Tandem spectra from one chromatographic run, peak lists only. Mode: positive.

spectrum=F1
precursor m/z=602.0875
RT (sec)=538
Ion m/z	norm. int. %
411.3623	100
412.3654	38
317.1701	18
214.1337	12
228.8160	11
600.3956	9
467.3028	9
412.3272	8
370.2313	8
447.2913	8
412.4093	7
599.4494	7
599.3431	6
335.1796	6
496.9964	5
271.1549	5
186.1483	5
273.1815	5
$$$$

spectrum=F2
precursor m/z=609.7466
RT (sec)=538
Ion m/z	norm. int. %
609.7483	100
607.4420	12
606.3914	12
151.1483	10
608.1767	10
606.4390	10
607.8983	8
607.5511	8
215.1373	7
248.1724	7
283.2595	7
475.2988	7
261.1251	6
503.3278	6
169.1006	6
591.5519	6
604.9184	6
151.1074	6
$$$$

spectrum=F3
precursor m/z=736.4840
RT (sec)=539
Ion m/z	norm. int. %
736.4854	100
309.2758	22
167.1077	20
323.2561	18
733.5516	18
441.3636	17
734.5023	15
732.5123	14
332.2604	12
291.2013	11
311.2768	11
133.0855	11
733.5157	10
307.2647	10
152.9144	9
451.3515	9
275.2252	9
335.2267	9
$$$$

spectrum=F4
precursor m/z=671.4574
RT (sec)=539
Ion m/z	norm. int. %
309.2806	100
669.9297	49
669.4715	42
669.3369	39
99.0848	29
307.2562	28
653.4721	27
267.1547	25
283.1761	25
668.5158	25
233.1220	23
86.0945	23
531.2394	22
420.2578	21
601.3917	21
81.0731	20
422.3326	20
197.2282	20
$$$$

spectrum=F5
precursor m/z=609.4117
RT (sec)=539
Ion m/z	norm. int. %
609.4108	100
607.4427	14
261.1297	8
473.8016	8
309.2816	7
278.2476	6
117.0914	6
607.3492	6
213.1578	6
542.8796	5
307.2681	5
365.3242	5
483.2185	5
589.4700	5
81.0296	4
533.3609	4
100.0846	4
193.9841	4
$$$$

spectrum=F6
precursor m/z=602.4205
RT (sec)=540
Ion m/z	norm. int. %
411.3622	100
412.3652	40
317.1732	19
413.3697	14
409.7745	12
545.3782	11
233.1700	10
345.1927	9
209.1359	8
599.7686	8
215.1481	7
319.1872	6
409.2655	6
81.0376	6
599.4041	6
447.3040	6
351.2104	6
525.3542	6
$$$$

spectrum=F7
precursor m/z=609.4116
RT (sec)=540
Ion m/z	norm. int. %
609.4136	100
607.4189	8
115.0405	5
175.1292	5
89.0568	5
588.5419	4
215.1417	4
383.3300	4
604.9953	4
606.4209	4
342.7071	4
583.8823	4
607.5068	4
88.0716	4
447.9861	4
460.8041	4
607.0230	4
571.5240	3
$$$$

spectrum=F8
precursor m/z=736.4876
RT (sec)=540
Ion m/z	norm. int. %
736.4827	100
309.2777	29
733.5061	16
218.1609	14
310.2923	14
323.2582	12
379.2413	12
641.4597	12
733.0027	12
99.0847	10
133.0945	10
733.9946	10
332.1404	9
734.4829	9
247.2376	9
307.2616	9
734.4396	9
342.2031	9
$$$$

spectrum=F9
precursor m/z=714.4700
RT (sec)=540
Ion m/z	norm. int. %
714.4738	100
309.2790	28
323.2583	22
711.5077	21
712.5206	18
310.2812	17
712.0134	17
89.0574	16
311.2922	12
711.5885	12
712.2807	11
445.2556	11
664.4886	11
649.1910	10
264.2380	10
316.1952	10
429.2809	10
580.2850	10
$$$$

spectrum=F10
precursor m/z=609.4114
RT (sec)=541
Ion m/z	norm. int. %
609.4077	100
606.4163	9
606.4514	9
244.1637	9
175.1391	8
606.9086	7
117.0880	6
215.1334	6
160.0631	6
306.2052	6
607.7256	5
149.0942	5
588.5438	5
607.4408	5
350.2096	5
525.5783	5
135.1162	4
261.1302	4
$$$$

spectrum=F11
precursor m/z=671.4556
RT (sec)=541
Ion m/z	norm. int. %
671.4500	100
669.9523	19
135.1170	18
668.4506	16
309.2801	14
310.2765	12
667.9426	11
79.0614	10
335.2627	10
307.1611	10
307.2638	10
475.2687	9
509.3244	9
667.8331	9
325.2741	9
398.2242	9
669.4422	9
592.4634	8
$$$$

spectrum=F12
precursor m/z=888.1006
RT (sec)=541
Ion m/z	norm. int. %
888.0963	100
885.6331	49
803.0325	38
885.5782	30
864.6568	24
233.1774	23
157.1236	19
886.1298	19
302.2037	18
175.1410	18
139.0698	18
885.0280	18
283.2663	17
884.8718	17
752.4923	17
865.1031	17
216.0332	16
884.5425	16
$$$$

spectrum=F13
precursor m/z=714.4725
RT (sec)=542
Ion m/z	norm. int. %
714.4733	100
307.2646	13
712.4852	13
711.5251	11
712.7911	9
711.4494	8
712.0023	8
324.2619	7
293.0747	6
618.5152	6
327.2018	6
279.2376	6
537.2871	5
239.2068	5
309.2818	5
532.3547	5
177.1305	5
301.2086	5
$$$$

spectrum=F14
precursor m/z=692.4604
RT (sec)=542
Ion m/z	norm. int. %
692.4630	100
309.2791	55
95.0827	34
137.1089	33
689.5093	33
661.4966	28
208.9087	26
525.5029	26
342.7242	25
690.9343	25
657.4307	24
313.1982	23
344.8936	23
317.2097	23
372.2066	23
226.1655	21
251.1479	21
363.2014	20
$$$$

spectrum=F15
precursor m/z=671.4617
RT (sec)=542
Ion m/z	norm. int. %
671.4586	100
307.2676	15
568.2590	12
669.4686	12
362.0271	12
668.5318	11
669.3143	10
310.2763	9
343.1967	9
382.4065	9
217.1924	8
540.4091	8
129.0841	7
308.0465	7
668.9744	7
483.3263	6
139.1537	6
249.2115	6
$$$$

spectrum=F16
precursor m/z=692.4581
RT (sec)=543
Ion m/z	norm. int. %
692.4587	100
689.5123	37
307.2683	20
309.2762	19
279.1883	14
690.4359	13
690.4698	13
657.4457	11
278.9391	11
293.1962	9
371.9066	9
458.8136	9
635.2818	8
342.7698	8
355.8726	8
283.2527	8
322.2028	8
690.9446	8
$$$$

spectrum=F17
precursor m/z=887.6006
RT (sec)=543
Ion m/z	norm. int. %
887.6007	100
885.5972	43
389.2638	25
803.0217	24
883.6122	23
883.8630	22
886.0606	21
885.6457	21
884.1082	21
884.6545	18
802.0417	18
803.5178	18
864.6135	17
117.0883	17
186.1225	17
884.6103	16
667.4891	16
883.6924	15
$$$$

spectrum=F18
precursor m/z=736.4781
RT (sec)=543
Ion m/z	norm. int. %
736.4792	100
309.2837	56
733.5529	22
199.1277	18
307.2629	16
271.1000	15
530.3133	15
733.4587	15
153.1318	14
312.3095	14
147.1172	14
108.0859	12
144.1033	12
230.1273	12
293.0246	12
734.4676	12
119.0837	12
267.1601	12
$$$$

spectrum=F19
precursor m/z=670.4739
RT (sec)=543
Ion m/z	norm. int. %
307.2633	100
668.4465	77
309.2762	64
635.5232	58
115.0760	48
668.7534	48
668.6537	46
195.1439	45
354.8874	45
537.3090	45
668.8537	45
133.0973	43
331.8508	43
117.0929	42
135.1101	42
441.3709	41
666.8200	38
667.5464	38
$$$$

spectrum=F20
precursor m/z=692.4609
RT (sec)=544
Ion m/z	norm. int. %
692.4541	100
689.5057	48
689.4634	36
309.2810	28
529.3293	23
475.3284	19
208.9122	18
679.4562	18
305.7534	17
405.2308	16
433.2639	16
501.3636	16
689.3560	15
690.9090	15
236.1658	15
302.7059	15
133.0796	14
218.1111	14
$$$$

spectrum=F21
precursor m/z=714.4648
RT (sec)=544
Ion m/z	norm. int. %
714.4667	100
711.4833	15
297.2800	11
309.2812	11
712.5179	10
544.3309	10
307.1794	9
712.5643	9
710.5256	8
133.0905	8
311.2861	7
712.2045	7
157.1261	7
285.1362	7
411.2239	7
546.7965	7
573.3740	7
665.3959	7
$$$$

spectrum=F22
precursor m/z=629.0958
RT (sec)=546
Ion m/z	norm. int. %
629.0955	100
627.4236	45
626.9196	21
626.4072	19
627.2922	16
223.1046	12
203.0837	12
281.2358	10
293.2802	10
293.2079	9
468.6790	9
409.2592	8
626.4729	8
245.2279	7
290.9591	7
309.3004	7
351.2091	7
480.2016	7
$$$$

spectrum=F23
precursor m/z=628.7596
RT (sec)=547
Ion m/z	norm. int. %
628.7554	100
626.9312	23
626.4586	17
190.9025	16
625.7914	13
626.4189	11
625.2984	10
438.2313	10
293.2259	9
601.9634	9
329.1895	8
295.3086	8
415.4397	7
465.2698	7
571.3748	7
626.1749	7
163.9083	7
209.0835	7
$$$$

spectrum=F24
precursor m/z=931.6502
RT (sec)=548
Ion m/z	norm. int. %
931.6390	100
929.5997	19
929.6647	17
215.1279	12
927.5654	11
845.0663	9
848.5324	9
846.5602	9
874.8568	9
363.9109	8
929.0648	8
169.1279	7
497.2677	7
635.3287	7
889.6091	7
929.5169	7
929.9077	7
918.2570	7
$$$$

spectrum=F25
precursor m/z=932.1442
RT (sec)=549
Ion m/z	norm. int. %
932.1398	100
930.6386	33
929.6910	10
847.5668	9
849.5594	8
169.1017	6
793.5282	6
880.9388	6
929.1016	6
310.2763	6
331.2003	6
881.1114	6
273.1879	5
606.4293	5
848.0660	5
467.3235	5
926.0491	5
688.9565	5
$$$$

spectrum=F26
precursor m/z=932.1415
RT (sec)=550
Ion m/z	norm. int. %
932.1429	100
848.5543	12
848.0726	8
929.1654	7
928.5938	5
781.5037	5
928.6750	5
221.0961	5
929.0961	5
611.3398	4
777.7669	4
929.6519	4
380.2140	4
929.5579	4
137.1284	4
209.1054	4
340.2257	4
841.5873	4
$$$$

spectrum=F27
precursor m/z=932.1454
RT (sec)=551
Ion m/z	norm. int. %
932.1415	100
930.6300	23
929.1820	14
928.1010	13
929.6647	12
847.5522	10
307.2652	10
190.8984	9
849.0558	9
93.0702	8
844.0681	8
929.0828	8
285.8521	7
759.0097	7
876.5291	7
923.6147	7
332.2293	7
853.5762	7
$$$$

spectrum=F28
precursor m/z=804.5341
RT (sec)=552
Ion m/z	norm. int. %
802.8900	100
804.5299	57
801.5676	47
802.5511	43
117.0880	40
311.3136	40
802.3613	35
801.0547	28
673.0022	26
271.2181	23
295.8379	23
768.5288	22
802.0283	22
371.2489	21
279.2388	20
307.2739	20
717.5099	20
802.2292	20
$$$$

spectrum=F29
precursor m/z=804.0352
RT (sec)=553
Ion m/z	norm. int. %
802.5231	100
804.0342	96
800.5186	87
802.0214	73
117.0925	66
800.0316	66
801.1832	60
89.0582	54
801.2683	52
641.8995	51
801.0343	49
264.1613	48
801.5773	48
367.2517	45
325.2191	42
485.3397	42
133.0895	40
311.1979	39
$$$$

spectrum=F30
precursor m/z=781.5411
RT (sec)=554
Ion m/z	norm. int. %
779.0626	100
307.2650	95
777.5110	89
780.0309	86
241.2493	81
779.5822	79
117.0931	74
115.0697	72
779.4792	70
175.1299	68
778.5834	67
196.1434	63
127.1479	61
499.3688	58
719.4725	58
349.2507	56
283.2641	54
507.3289	54
$$$$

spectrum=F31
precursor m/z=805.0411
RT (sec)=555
Ion m/z	norm. int. %
803.2178	100
802.8800	70
801.5461	46
805.0463	23
307.2578	19
117.0920	17
802.6083	16
248.1696	16
801.5973	15
212.0915	14
297.1199	13
803.0853	13
311.2965	13
635.0398	13
567.3442	12
787.5005	12
154.1088	11
185.1107	11
$$$$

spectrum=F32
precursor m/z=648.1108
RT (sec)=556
Ion m/z	norm. int. %
648.1060	100
108.0859	21
645.5112	20
644.9866	17
645.4285	16
466.2873	13
243.1580	11
643.8082	11
645.4795	11
335.1760	11
645.3441	11
81.0336	10
333.1669	10
309.1982	10
380.2826	10
475.3705	10
87.0377	9
225.0575	9
$$$$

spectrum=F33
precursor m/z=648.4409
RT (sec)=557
Ion m/z	norm. int. %
648.4429	100
293.2200	17
264.2775	13
385.8157	13
168.1431	12
483.3404	12
235.1921	11
604.4363	11
175.1290	10
311.2892	10
265.1418	10
645.4779	10
646.5145	10
115.0765	9
645.5910	9
255.1777	8
381.2923	8
442.1169	8
$$$$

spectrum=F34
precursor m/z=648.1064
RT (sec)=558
Ion m/z	norm. int. %
648.1052	100
117.0895	19
137.1103	9
108.0852	8
175.1352	8
646.4793	7
645.4633	6
447.2834	6
645.0935	6
157.1209	5
186.1271	5
305.8675	5
324.8783	5
377.2984	5
394.7799	5
644.9888	5
389.2543	5
340.7921	5
$$$$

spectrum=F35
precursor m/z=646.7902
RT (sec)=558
Ion m/z	norm. int. %
175.1338	100
361.2684	96
211.0968	74
299.2924	68
309.2155	66
186.1225	64
644.9848	64
121.0389	60
331.2015	55
539.2808	55
604.9290	55
643.9333	53
149.0870	51
293.1414	51
360.2458	51
87.0418	49
135.1066	49
247.8178	49
$$$$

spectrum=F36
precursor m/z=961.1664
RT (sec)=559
Ion m/z	norm. int. %
961.1619	100
959.6578	32
959.1740	12
815.5424	10
822.8978	8
475.9019	7
631.8459	7
880.5803	7
441.2169	7
115.0748	7
730.1439	7
793.5251	7
901.6049	7
469.0734	7
362.9241	6
534.3510	6
848.5913	6
924.4929	6
$$$$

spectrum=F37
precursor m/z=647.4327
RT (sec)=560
Ion m/z	norm. int. %
647.4418	100
645.0045	46
644.4807	43
645.4839	34
644.4463	29
243.9870	28
244.1690	28
365.9829	27
621.4121	27
195.1488	26
311.2384	26
117.0907	23
112.9870	22
184.1064	21
214.1482	21
461.9582	21
185.1096	20
275.1575	20
$$$$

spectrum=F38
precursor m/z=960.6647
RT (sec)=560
Ion m/z	norm. int. %
960.6646	100
959.1472	21
958.2012	17
958.6835	16
958.6313	15
759.5003	15
928.0551	15
508.3237	14
857.7178	14
957.6019	13
399.1974	11
955.7056	11
249.0022	11
793.9806	11
291.2317	10
333.2017	10
876.0525	10
908.6147	10
$$$$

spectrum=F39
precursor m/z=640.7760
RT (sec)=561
Ion m/z	norm. int. %
638.4277	100
638.0821	70
117.0923	31
185.1092	27
438.2839	18
247.8323	18
215.1469	16
466.3054	16
638.7648	16
496.8261	16
637.4503	16
639.1039	16
157.1027	15
206.1362	14
447.2953	14
99.0794	13
408.2524	13
467.3070	13
$$$$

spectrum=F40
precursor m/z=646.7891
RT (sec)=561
Ion m/z	norm. int. %
644.9943	100
137.1057	95
643.7556	78
365.1064	77
267.1694	57
287.8582	57
400.2521	57
171.1261	55
273.1862	55
643.5322	55
265.2757	53
644.3542	53
108.0867	52
305.8667	52
157.0997	50
431.2740	50
481.2776	50
644.7371	50
$$$$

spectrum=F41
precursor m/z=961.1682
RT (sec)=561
Ion m/z	norm. int. %
961.1749	100
352.7179	22
959.6624	17
958.1709	11
900.5850	9
958.6143	9
845.5495	9
951.6935	9
201.1193	8
957.6989	8
478.5743	8
958.0912	8
958.6501	8
296.9428	7
477.2798	7
919.3182	7
690.8809	7
957.2460	7
$$$$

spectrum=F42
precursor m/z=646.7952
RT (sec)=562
Ion m/z	norm. int. %
165.9635	100
196.1468	80
438.2455	74
267.1852	72
293.3246	72
247.8289	70
307.8220	67
425.3595	63
306.2004	61
197.1129	59
644.4518	59
409.7712	54
555.0126	54
117.0914	52
175.1345	52
321.1231	52
478.2186	52
166.1210	50
$$$$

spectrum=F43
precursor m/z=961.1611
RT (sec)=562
Ion m/z	norm. int. %
961.1650	100
959.6439	19
957.6552	14
959.1893	12
958.6090	11
958.6620	10
958.1002	10
958.1889	9
901.0224	8
951.0768	7
957.1250	7
936.6465	7
198.1187	6
957.5972	6
283.2756	6
813.3635	6
945.2233	6
316.1997	5
$$$$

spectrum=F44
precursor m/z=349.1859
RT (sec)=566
Ion m/z	norm. int. %
349.1823	100
347.1664	10
153.0501	7
279.1144	5
347.2188	5
297.1689	4
329.1130	4
347.1381	4
139.0291	4
$$$$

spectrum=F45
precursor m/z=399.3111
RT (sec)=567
Ion m/z	norm. int. %
399.3102	100
227.0264	7
159.0804	7
182.9480	6
261.1162	6
271.9205	6
387.0032	5
397.2933	5
397.3397	5
167.0895	5
293.1681	5
368.0045	5
121.0618	4
296.1176	4
293.1420	4
341.1824	4
116.9751	3
235.1284	3
$$$$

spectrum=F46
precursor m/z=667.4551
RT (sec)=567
Ion m/z	norm. int. %
667.4526	100
162.9079	23
665.4387	20
307.2607	16
665.3753	14
665.5070	14
185.1178	13
352.8957	13
424.7917	13
148.0785	13
205.0843	13
247.1579	13
330.2155	13
438.2852	12
489.2031	12
437.2672	12
628.1401	12
437.2221	11
$$$$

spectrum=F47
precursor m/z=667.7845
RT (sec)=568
Ion m/z	norm. int. %
667.7883	100
666.1982	34
665.9608	19
666.1166	16
438.2890	12
665.4458	11
665.3809	9
384.8508	8
452.7458	7
664.4569	7
363.9057	7
655.7652	7
665.8462	7
606.0314	6
247.8176	6
215.1393	6
662.9384	6
267.1743	6
$$$$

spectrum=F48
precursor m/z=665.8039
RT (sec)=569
Ion m/z	norm. int. %
662.4482	100
117.0906	85
221.1422	69
195.0057	59
325.2179	59
349.1309	57
663.4449	56
438.7948	54
478.3687	54
349.2657	52
662.9053	52
282.1931	50
439.2134	50
124.0877	48
233.1099	48
89.0604	46
311.1844	46
101.0853	43
$$$$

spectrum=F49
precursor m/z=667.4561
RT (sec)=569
Ion m/z	norm. int. %
665.9484	100
186.1240	51
665.4125	37
438.2886	34
664.4438	32
664.4144	30
664.8583	29
118.1064	28
409.2628	28
271.1552	27
612.7703	27
665.3701	26
332.9528	25
366.0016	25
286.8716	23
463.9604	23
81.0305	22
95.0510	22
$$$$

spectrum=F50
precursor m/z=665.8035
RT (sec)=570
Ion m/z	norm. int. %
551.3367	100
360.2491	95
607.3707	95
117.0939	70
244.1643	68
209.0741	66
233.1765	66
661.9454	64
663.6774	63
305.8736	57
639.7712	57
663.4416	55
659.2141	54
311.1461	52
661.2556	52
137.1066	48
214.1362	48
397.1876	48
$$$$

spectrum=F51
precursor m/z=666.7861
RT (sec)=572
Ion m/z	norm. int. %
664.4528	100
313.2128	61
414.1328	61
648.4334	61
662.9709	60
99.0828	55
613.8721	55
195.1470	53
652.6454	53
439.2079	52
649.2242	52
117.0877	48
606.5781	48
572.8899	45
662.8486	45
663.4492	45
233.1710	44
334.2278	44
$$$$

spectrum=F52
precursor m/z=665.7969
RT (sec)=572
Ion m/z	norm. int. %
551.3439	100
383.1417	86
662.9758	75
603.4157	65
663.4664	61
277.8354	60
518.0189	58
663.0994	58
394.9222	54
198.1322	53
284.8138	49
330.1973	49
83.0863	47
562.3488	47
629.1765	47
636.2895	47
223.1562	44
186.1647	42
$$$$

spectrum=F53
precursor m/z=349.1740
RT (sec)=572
Ion m/z	norm. int. %
161.0844	100
206.1180	86
333.2028	69
181.0854	66
347.2085	63
250.9256	60
217.1051	54
308.1353	54
347.1633	54
$$$$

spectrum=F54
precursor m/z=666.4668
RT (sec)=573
Ion m/z	norm. int. %
273.1877	100
388.2503	80
254.1580	78
319.2342	65
218.8103	61
496.3386	61
143.1097	57
457.3268	56
83.0839	54
186.1257	54
614.9697	54
662.7800	54
99.0849	52
313.1818	52
81.0314	50
663.4393	50
390.2525	46
434.9581	44
$$$$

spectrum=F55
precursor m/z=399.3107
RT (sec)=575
Ion m/z	norm. int. %
399.3096	100
378.0123	10
159.1176	8
397.2664	7
107.0080	7
251.1150	7
375.9555	6
393.9744	6
195.0603	5
148.9650	5
138.0595	4
217.0804	4
397.3317	4
267.1194	4
339.9565	4
247.9255	4
312.9307	4
373.9874	4
$$$$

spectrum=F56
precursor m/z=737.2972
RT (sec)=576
Ion m/z	norm. int. %
569.3858	100
570.3820	31
735.5308	19
734.5104	14
695.2328	14
282.2237	13
205.1342	13
163.0733	12
117.0927	12
703.9643	11
284.2699	10
733.3483	10
234.8316	9
457.2649	9
309.2864	9
217.1444	8
307.6935	8
352.8765	8
$$$$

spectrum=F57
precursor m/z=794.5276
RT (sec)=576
Ion m/z	norm. int. %
794.5293	100
791.0797	52
186.1267	30
791.5639	27
309.2748	24
753.4990	22
792.0124	20
792.0707	20
784.0303	17
790.5414	17
792.5322	17
355.9837	16
619.3997	16
221.1176	16
791.0182	16
612.3932	15
507.0043	14
752.2683	14
$$$$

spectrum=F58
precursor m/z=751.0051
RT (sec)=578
Ion m/z	norm. int. %
751.0015	100
493.3310	18
710.2485	17
709.7446	15
747.4672	13
336.9958	13
747.5139	13
748.0087	13
307.2635	11
748.8743	11
311.2950	11
747.0151	10
234.1492	9
747.2877	9
747.5668	8
749.4385	8
249.1358	8
108.0842	8
$$$$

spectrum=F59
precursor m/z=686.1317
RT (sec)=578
Ion m/z	norm. int. %
686.1237	100
684.4678	86
683.4657	71
496.3340	62
123.0833	57
506.9973	56
515.0015	48
279.1784	45
667.7710	43
195.1037	40
122.0876	38
176.9823	38
108.0846	37
258.9932	37
214.1360	35
208.9218	34
273.2216	34
552.3733	34
$$$$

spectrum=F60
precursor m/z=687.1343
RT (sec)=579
Ion m/z	norm. int. %
687.1367	100
685.4457	66
684.4587	49
684.9724	21
190.9028	14
286.8547	14
684.2990	13
185.1187	13
683.9849	12
683.4800	12
271.1507	11
311.8698	11
267.1601	10
214.1354	10
667.6950	9
661.2582	9
331.0806	9
668.4091	9
$$$$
